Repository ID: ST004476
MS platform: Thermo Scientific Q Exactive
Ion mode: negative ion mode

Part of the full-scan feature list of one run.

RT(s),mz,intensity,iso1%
1051,229.144,7.6e4,-
1051,194.082,7.2e4,-
1051,179.071,6.9e4,-
1051,169.050,6.2e4,-
1051,151.051,6.1e4,-
1051,154.087,6.0e4,-
1051,177.055,6.0e4,-
1051,255.196,5.9e4,-
1051,161.035,5.7e4,-
1051,97.066,5.5e4,-
1051,119.049,5.5e4,-
1051,97.029,5.5e4,-
1051,140.072,5.2e4,-
1051,183.066,5.2e4,-
1051,257.139,5.1e4,-
1051,189.077,4.9e4,-
1051,150.056,4.7e4,-
1052,187.097,4.8e5,-
1052,134.895,4.7e5,-
1052,131.035,4.0e5,-
1052,96.960,4.0e5,-
1052,98.967,3.6e5,-
1052,171.066,3.3e5,-
1052,143.035,2.0e5,-
1052,112.041,2.0e5,-
1052,136.892,1.5e5,-
1052,177.040,1.3e5,-
1052,102.020,1.1e5,-
1052,130.957,1.0e5,-
1052,232.082,5.8e4,-
1052,141.092,5.0e4,-
1052,156.067,4.8e4,-
1052,132.946,1.0e5,-
1052,97.000,9.8e4,-
1052,142.051,7.9e4,-
1052,175.072,5.5e4,-
1052,136.863,4.8e4,-
1053,256.950,4.9e4,-
1054,204.087,4.3e5,-
1054,135.045,3.1e5,-
